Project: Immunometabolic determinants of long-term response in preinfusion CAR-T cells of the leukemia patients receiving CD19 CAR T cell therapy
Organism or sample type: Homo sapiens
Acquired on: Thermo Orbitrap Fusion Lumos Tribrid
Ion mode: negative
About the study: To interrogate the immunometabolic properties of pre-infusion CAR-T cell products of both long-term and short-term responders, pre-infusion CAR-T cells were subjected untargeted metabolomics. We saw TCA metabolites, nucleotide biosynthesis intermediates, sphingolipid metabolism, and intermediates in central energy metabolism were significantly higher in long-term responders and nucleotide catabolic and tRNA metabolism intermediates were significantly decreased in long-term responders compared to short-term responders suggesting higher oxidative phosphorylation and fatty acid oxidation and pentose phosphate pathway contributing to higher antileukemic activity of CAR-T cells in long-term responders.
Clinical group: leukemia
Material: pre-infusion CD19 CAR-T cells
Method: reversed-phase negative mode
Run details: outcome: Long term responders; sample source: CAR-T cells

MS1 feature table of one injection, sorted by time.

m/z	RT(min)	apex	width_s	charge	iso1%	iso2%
475.023	11.84	1.5e5	14	-	-	-
452.982	11.84	1.5e5	13	-	-	-
469.031	11.84	1.5e5	12	-	-	-
557.027	11.84	1.5e5	10	-	-	-
486.985	11.84	1.5e5	13	-	-	-
538.998	11.84	1.5e5	11	-	-	-
417.018	11.84	1.4e5	15	-	-	-
305.024	11.84	1.4e5	17	-	-	-
346.978	11.84	1.3e5	11	-	-	-
438.986	11.84	1.3e5	12	-	-	-
545.027	11.84	1.3e5	14	-	-	-
462.986	11.84	1.3e5	13	-	-	-
629.028	11.84	1.3e5	8	-	-	-
705.023	11.84	1.3e5	3	-	-	-
655.026	11.84	1.3e5	4	-	-	-
330.984	11.84	1.3e5	13	-	-	-
501.020	11.84	1.3e5	15	-	-	-
406.980	11.84	1.2e5	4	-	-	-
447.028	11.84	1.2e5	15	-	-	-
519.011	11.84	1.2e5	14	-	-	-
523.023	11.84	1.2e5	15	-	-	-
252.991	11.84	1.2e5	19	-	-	-
525.020	11.84	1.1e5	15	-	-	-
473.026	11.84	1.1e5	13	-	-	-
367.021	11.84	1.1e5	5	-	-	-
449.024	11.84	1.1e5	14	-	-	-
173.004	11.84	1.1e5	17	-	-	-
464.983	11.84	1.1e5	12	-	-	-
527.036	11.84	1.1e5	13	-	-	-
507.029	11.84	1.1e5	15	-	-	-
466.980	11.84	1.1e5	14	-	-	-
530.992	11.84	1.1e5	3	-	-	-
372.976	11.84	1.0e5	10	-	-	-
543.030	11.84	1.0e5	5	-	-	-
559.042	11.84	1.0e5	6	-	-	-
529.032	11.84	9.6e4	14	-	-	-
498.985	11.84	9.4e4	15	-	-	-
520.988	11.84	9.2e4	7	-	-	-
396.977	11.84	8.5e4	5	-	-	-
408.994	11.85	3.4e5	11	-	-	-
473.006	11.85	3.0e5	14	-	-	-
204.988	11.85	2.8e5	13	-	-	-
405.018	11.85	2.8e5	15	-	-	-
376.988	11.85	2.7e5	12	-	-	-
230.987	11.85	2.6e5	10	-	-	-
513.001	11.85	2.6e5	8	-	-	-
415.004	11.85	2.6e5	13	-	-	-
481.014	11.85	2.5e5	14	-	-	-
461.007	11.85	2.3e5	13	-	-	-
475.004	11.85	2.3e5	12	-	-	-
360.994	11.85	2.3e5	13	-	-	-
424.989	11.85	2.3e5	12	-	-	-
342.985	11.85	2.3e5	8	-	-	-
242.987	11.85	2.3e5	10	-	-	-
383.015	11.85	2.2e5	15	-	-	-
338.990	11.85	2.2e5	14	-	-	-
322.996	11.85	2.1e5	15	-	-	-
412.989	11.85	2.1e5	11	-	-	-
288.993	11.85	2.1e5	14	-	-	-
511.004	11.85	2.1e5	12	-	-	-
521.008	11.85	2.0e5	14	-	-	-
446.992	11.85	2.0e5	10	-	-	-
496.989	11.85	2.0e5	10	-	-	-
645.020	11.85	1.9e5	6	-	-	-
404.982	11.85	1.9e5	12	-	-	-
493.014	11.85	1.9e5	14	-	-	-
457.013	11.85	1.8e5	15	-	-	-
502.998	11.85	1.8e5	10	-	-	-
587.017	11.85	1.8e5	10	-	-	-
254.987	11.85	1.8e5	12	-	-	-
388.988	11.85	1.8e5	12	-	-	-
557.008	11.85	1.8e5	9	-	-	-
559.005	11.85	1.7e5	10	-	-	-
375.008	11.85	1.7e5	15	-	-	-
460.989	11.85	1.7e5	12	-	-	-
562.997	11.85	1.7e5	9	-	-	-
487.004	11.85	1.6e5	14	-	-	-
472.988	11.85	1.6e5	11	-	-	-
528.995	11.85	1.6e5	13	-	-	-
516.995	11.85	1.6e5	15	-	-	-
269.004	11.85	1.6e5	13	-	-	-
334.978	11.85	1.6e5	10	-	-	-
514.998	11.85	1.5e5	15	-	-	-
569.007	11.85	1.5e5	8	-	-	-
540.995	11.85	1.4e5	14	-	-	-
585.021	11.85	1.4e5	9	-	-	-
295.001	11.85	1.4e5	17	-	-	-
603.012	11.85	1.4e5	9	-	-	-
238.995	11.85	1.4e5	17	-	-	-
579.031	11.85	1.3e5	6	-	-	-
450.986	11.85	1.3e5	14	-	-	-
556.988	11.85	1.3e5	4	-	-	-
504.995	11.85	1.2e5	11	-	-	-
623.019	11.85	1.2e5	7	-	-	-
573.001	11.85	1.2e5	14	-	-	-
419.034	11.85	1.2e5	11	-	-	-
384.976	11.85	1.1e5	7	-	-	-
365.024	11.85	1.1e5	12	-	-	-
198.984	11.85	1.1e5	10	-	-	-
564.994	11.85	1.0e5	15	-	-	-
327.008	11.85	9.8e4	16	-	-	-
353.025	11.85	9.6e4	17	-	-	-
337.030	11.85	9.5e4	19	-	-	-
522.984	11.85	9.4e4	4	-	-	-
576.995	11.85	8.9e4	5	-	-	-
558.984	11.85	8.7e4	4	-	-	-
505.032	11.85	8.7e4	9	-	-	-
493.032	11.85	7.8e4	6	-	-	-
168.990	11.86	2.0e5	10	-	-	-
385.012	11.86	1.9e5	13	-	-	-
509.007	11.86	1.8e5	14	-	-	-
302.989	11.86	1.6e5	15	-	-	-
340.987	11.86	1.5e5	12	-	-	-
356.981	11.86	1.4e5	13	-	-	-
535.024	11.86	1.3e5	15	-	-	-
561.020	11.86	1.1e5	11	-	-	-
476.983	11.86	1.1e5	15	-	-	-
400.988	11.88	1.9e5	13	-	-	-
613.014	11.88	1.7e5	9	-	-	-
595.024	11.88	1.5e5	11	-	-	-
555.010	11.88	1.5e5	14	-	-	-
547.023	11.88	1.5e5	14	-	-	-
543.011	11.88	1.4e5	15	-	-	-
539.018	11.88	1.4e5	11	-	-	-
223.000	11.88	1.3e5	8	-	-	-
479.034	11.88	1.3e5	4	-	-	-
627.031	11.88	1.2e5	10	-	-	-
488.983	11.88	1.1e5	10	-	-	-
447.135	11.89	2.1e5	3	-	-	-
437.007	11.89	1.9e5	14	-	-	-
569.026	11.89	1.8e5	8	-	-	-
550.998	11.89	1.6e5	14	-	-	-
257.006	11.89	1.6e5	4	-	-	-
527.017	11.89	1.5e5	14	-	-	-
136.892	11.89	1.1e5	5	-	-	-
609.040	11.89	1.1e5	3	-	-	-
444.976	11.89	1.0e5	8	-	-	-
299.013	11.89	9.6e4	8	-	-	-
282.982	11.89	9.5e4	6	-	-	-
287.013	11.89	8.9e4	8	-	-	-
532.927	11.90	2.5e5	4	-	-	-
463.023	11.90	1.9e5	14	-	-	-
571.005	11.90	1.6e5	10	-	-	-
290.989	11.90	1.5e5	14	-	-	-
210.999	11.90	1.4e5	7	-	-	-
510.985	11.90	1.4e5	13	-	-	-
491.017	11.90	1.4e5	15	-	-	-
579.011	11.90	1.3e5	14	-	-	-
886.555	11.90	1.3e5	5	-	-	-
521.026	11.90	1.1e5	4	-	-	-
185.003	11.90	1.0e5	15	-	-	-
425.025	11.90	8.6e4	6	-	-	-
119.947	11.91	2.9e5	5	-	-	-
382.132	11.91	1.4e5	3	-	-	-
350.929	11.91	1.3e5	4	-	-	-
121.944	11.91	1.3e5	5	-	-	-
335.015	11.91	1.1e5	20	-	-	-
202.038	11.92	3.0e5	4	-	-	-
365.141	11.92	2.2e5	4	-	-	-
178.292	11.92	2.0e5	13	-	-	-
575.017	11.92	1.8e5	15	-	-	-
497.168	11.92	1.6e5	5	-	-	-
323.910	11.92	1.5e5	3	-	-	-
418.916	11.92	1.3e5	4	-	-	-
407.188	11.92	1.1e5	4	-	-	-
561.001	11.92	9.1e4	2	-	-	-
333.939	11.93	2.9e5	5	-	-	-
885.551	11.93	1.8e5	7	-	-	-
112.999	11.93	1.5e5	24	-	-	-
102.957	11.93	1.2e5	5	-	-	-
401.926	11.94	2.5e5	5	-	-	-
469.914	11.94	1.8e5	4	-	-	-
265.951	11.94	1.7e5	5	-	-	-
537.901	11.94	1.7e5	3	-	-	-
605.889	11.94	1.0e5	2	-	-	-
578.869	11.94	8.5e4	4	-	-	-
128.960	11.94	6.3e4	4	-	-	-
588.899	11.95	3.3e5	4	-	-	-
202.048	11.95	2.0e5	3	-	-	-
238.932	11.95	2.0e5	4	-	-	-
306.920	11.95	1.7e5	5	-	-	-
374.907	11.95	1.7e5	5	-	-	-
870.550	11.95	1.6e5	6	1	54	-
656.886	11.95	1.3e5	3	-	-	-
510.882	11.95	1.1e5	4	-	-	-
299.919	11.95	9.7e4	9	-	-	-
468.897	11.95	9.2e4	3	-	-	-
367.907	11.95	8.7e4	5	-	-	-
400.910	11.95	8.3e4	3	-	-	-
342.873	11.95	6.4e4	3	-	-	-
194.907	11.95	6.2e4	3	-	-	-
243.007	11.95	5.8e4	5	-	-	-
142.929	11.95	4.6e4	8	-	-	-
202.056	11.96	3.1e5	3	-	-	-
594.413	11.96	9.2e4	7	-	-	-
117.919	11.96	4.6e4	6	-	-	-
938.537	11.97	7.2e4	5	-	-	-
118.924	11.98	6.4e4	8	-	-	-
229.009	11.98	5.5e4	6	-	-	-
224.999	11.98	5.2e4	4	-	-	-
205.009	11.99	6.3e4	6	-	-	-
464.879	12.01	6.3e4	3	-	-	-
328.904	12.02	1.5e5	4	-	-	-
396.892	12.02	1.4e5	5	-	-	-
398.887	12.02	5.7e4	4	-	-	-
260.917	12.03	1.6e5	5	-	-	-
294.954	12.03	8.0e4	3	-	-	-
362.941	12.03	6.5e4	2	-	-	-
330.899	12.03	6.4e4	4	-	-	-
130.984	12.03	3.1e5	3	1	10	14
226.966	12.03	2.4e5	3	-	-	-
163.898	12.03	1.8e5	7	-	-	-
374.897	12.03	6.4e4	3	-	-	-
262.912	12.03	5.9e4	5	-	-	-
378.919	12.03	5.6e4	11	-	-	-
165.895	12.03	5.6e4	8	-	-	-
187.942	12.04	2.3e5	8	-	-	-
119.908	12.04	1.8e5	7	-	-	-
362.876	12.04	1.4e5	8	-	-	-
272.959	12.04	1.3e5	3	-	-	-
458.862	12.04	1.3e5	4	-	-	-
310.931	12.04	1.0e5	6	-	-	-
356.924	12.04	1.0e5	3	-	-	-
504.855	12.04	8.3e4	2	-	-	-
104.929	12.04	8.3e4	5	-	-	-
130.937	12.04	8.2e4	5	-	-	-
338.860	12.04	8.0e4	5	-	-	-
394.891	12.04	7.6e4	5	-	-	-
147.947	12.04	7.5e4	5	-	-	-
229.916	12.04	6.8e4	5	-	-	-
193.927	12.04	6.1e4	5	-	-	-
460.857	12.04	6.1e4	3	-	-	-
121.905	12.04	5.7e4	8	-	-	-
351.868	12.04	5.6e4	4	-	-	-
187.929	12.04	5.3e4	8	-	-	-
526.850	12.04	5.1e4	6	-	-	-
273.960	12.04	4.6e4	2	-	-	-
390.874	12.05	3.3e5	3	1	11	29
324.883	12.05	3.3e5	3	-	-	-
342.855	12.05	3.0e5	3	-	-	-
452.845	12.05	2.3e5	3	-	-	-
434.872	12.05	1.9e5	3	-	-	-
372.902	12.05	1.9e5	3	-	-	-
102.934	12.05	1.9e5	4	-	-	-
308.906	12.05	1.6e5	3	-	-	-
520.833	12.05	1.6e5	3	-	-	-
202.106	12.05	1.4e5	5	-	-	-
454.841	12.05	1.4e5	2	-	-	-
118.966	12.05	1.3e5	4	-	-	-
470.818	12.05	1.3e5	3	-	-	-
320.887	12.05	1.3e5	4	-	-	-
440.889	12.05	1.2e5	3	-	-	-
177.903	12.05	1.2e5	5	-	-	-
189.932	12.05	1.2e5	5	-	-	-
202.044	12.05	1.1e5	4	-	-	-
418.895	12.05	1.0e5	2	-	-	-
502.860	12.05	1.0e5	3	-	-	-
436.868	12.05	9.8e4	2	-	-	-
472.813	12.05	9.3e4	3	-	-	-
538.805	12.05	9.1e4	3	-	-	-
202.109	12.05	8.8e4	3	-	-	-
540.801	12.05	8.7e4	3	-	-	-
319.890	12.05	8.6e4	3	-	-	-
344.852	12.05	8.6e4	3	-	-	-
145.942	12.05	8.0e4	5	-	-	-
101.942	12.05	7.9e4	5	-	-	-
136.895	12.05	7.4e4	6	-	-	-
588.821	12.05	7.4e4	3	-	-	-
438.864	12.05	7.0e4	2	-	-	-
326.880	12.05	6.6e4	3	-	-	-
408.847	12.05	6.5e4	3	-	-	-
148.939	12.05	6.4e4	3	-	-	-
522.828	12.05	6.2e4	3	-	-	-
570.847	12.05	6.0e4	3	-	-	-
361.890	12.05	5.9e4	4	-	-	-
337.863	12.05	5.9e4	2	-	-	-
486.882	12.05	5.8e4	2	-	-	-
323.885	12.05	5.4e4	3	-	-	-
312.858	12.05	5.3e4	3	-	-	-
500.279	12.05	5.0e4	5	-	-	-
456.837	12.05	4.8e4	2	-	-	-
932.520	12.05	4.8e4	3	-	-	-
826.562	12.06	3.0e5	7	1	55	-
742.541	12.06	2.7e5	6	1	37	21
830.592	12.06	2.4e5	6	1	52	18
828.576	12.06	2.3e5	6	1	55	-
164.928	12.06	1.7e5	5	-	-	-
178.949	12.06	1.7e5	3	-	-	-
885.551	12.06	1.2e5	5	1	42	20
568.363	12.06	9.8e4	8	-	-	-
480.310	12.06	6.8e4	6	-	-	-
246.887	12.06	6.6e4	4	-	-	-
766.540	12.06	6.0e4	7	1	42	-
850.561	12.06	5.8e4	7	-	-	-
248.080	12.07	9.5e4	10	-	-	-
166.925	12.07	6.3e4	5	-	-	-
180.974	12.08	3.4e5	11	1	5	-
117.929	12.08	2.4e5	3	-	-	-
230.956	12.08	1.3e5	6	-	-	-
154.974	12.08	1.2e5	7	-	-	-
170.833	12.08	5.8e4	7	-	-	-
202.122	12.08	5.2e4	3	-	-	-
204.956	12.08	5.2e4	7	-	-	-
229.875	12.08	4.8e4	21	-	-	-
747.567	12.08	4.7e4	7	1	55	-
298.157	12.09	1.4e5	12	-	-	-
256.955	12.09	9.2e4	10	-	-	-
233.155	12.09	7.2e4	178	-	-	-
202.473	12.10	1.3e5	10	-	-	-
178.292	12.10	1.0e5	2	-	-	-
195.045	12.11	4.7e4	24	-	-	-
206.972	12.12	2.0e5	18	-	-	-
132.868	12.13	1.1e5	6	-	-	-
134.865	12.14	7.8e4	11	-	-	-
134.895	12.15	1.1e5	9	-	-	-
128.035	12.15	1.1e5	15	-	-	-
118.924	12.15	6.1e4	12	-	-	-
112.999	12.16	1.6e5	6	-	-	-
197.964	12.26	4.9e4	13	-	-	-
111.020	12.30	7.6e4	16	-	-	-
267.848	12.31	4.9e4	19	-	-	-
245.895	12.34	5.0e4	4	-	-	-
125.873	12.35	1.7e5	5	-	-	-
243.900	12.35	1.4e5	3	-	-	-
219.846	12.36	1.5e5	22	-	-	-
221.843	12.36	1.1e5	20	-	-	-
265.851	12.36	5.8e4	24	-	-	-
119.947	12.36	5.3e4	15	-	-	-
202.043	12.36	4.5e4	7	-	-	-
255.823	12.37	3.0e5	9	-	-	-
180.900	12.37	5.7e4	5	-	-	-
215.869	12.38	3.2e5	13	-	-	-
257.820	12.38	3.0e5	10	-	-	-
125.873	12.38	2.6e5	6	-	-	-
181.838	12.38	2.4e5	4	-	-	-
217.866	12.38	2.1e5	14	-	-	-
225.898	12.38	1.7e5	13	-	-	-
164.837	12.38	1.6e5	4	-	-	-
161.850	12.38	1.3e5	6	-	-	-
163.847	12.38	1.1e5	6	-	-	-
259.816	12.38	1.1e5	9	-	-	-
119.947	12.38	9.0e4	3	-	-	-
135.902	12.38	4.9e4	12	-	-	-
209.834	12.39	3.4e5	6	-	-	-
179.841	12.39	2.6e5	4	-	-	-
193.816	12.39	2.4e5	4	-	-	-
157.863	12.39	2.0e5	6	-	-	-
127.871	12.39	1.8e5	7	-	-	-
201.804	12.39	1.4e5	3	-	-	-
159.861	12.39	1.3e5	7	-	-	-
201.808	12.39	1.0e5	4	-	-	-
183.835	12.39	7.0e4	4	-	-	-
177.845	12.39	6.0e4	5	-	-	-
189.870	12.39	5.6e4	7	-	-	-
203.843	12.39	5.0e4	6	-	-	-
209.949	12.40	1.0e5	5	-	-	-
159.879	12.40	4.8e4	9	-	-	-
187.862	12.41	2.6e5	9	-	-	-
225.927	12.41	1.6e5	5	-	-	-
189.859	12.41	1.6e5	10	-	-	-
226.824	12.42	8.4e4	4	-	-	-
208.936	12.42	5.2e4	6	-	-	-
222.830	12.43	2.5e5	4	-	-	-
224.827	12.43	2.5e5	4	-	-	-
252.917	12.43	1.5e5	6	-	-	-
249.849	12.43	1.0e5	3	-	-	-
191.947	12.43	9.1e4	17	-	-	-
207.918	12.43	7.6e4	6	-	-	-
251.846	12.43	6.6e4	3	-	-	-
122.894	12.43	6.3e4	10	-	-	-
242.888	12.43	5.7e4	6	-	-	-
269.907	12.43	4.9e4	4	-	-	-
214.880	12.44	3.1e5	4	-	-	-
241.899	12.44	2.8e5	3	-	-	-
245.895	12.44	2.4e5	4	-	-	-
232.859	12.44	9.2e4	5	-	-	-
216.877	12.44	8.4e4	4	-	-	-
186.898	12.44	6.1e4	4	-	-	-
234.856	12.44	5.9e4	5	-	-	-
259.878	12.44	5.7e4	4	-	-	-
224.909	12.44	4.8e4	5	-	-	-
180.034	12.46	1.6e5	6	1	6	6
273.827	12.46	1.5e5	7	-	-	-
275.824	12.46	1.4e5	6	-	-	-
277.821	12.46	4.6e4	6	-	-	-
126.905	12.47	1.5e5	10	-	-	-
109.041	12.48	9.8e4	7	-	-	-
106.041	12.49	1.0e5	12	1	6	-
197.964	12.50	4.9e4	6	-	-	-
109.041	12.51	1.1e5	5	-	-	-
122.036	12.51	6.3e4	6	-	-	-
136.052	12.51	5.7e4	9	-	-	-
111.020	12.52	1.2e5	12	-	-	-
125.036	12.52	8.9e4	6	-	-	-
141.031	12.52	7.8e4	9	-	-	-
134.036	12.52	6.0e4	11	-	-	-
137.036	12.53	7.3e4	154	-	-	-
116.035	12.54	6.5e4	166	-	-	-
128.035	12.56	1.2e5	17	-	-	-
121.045	12.56	9.6e4	86	-	-	-
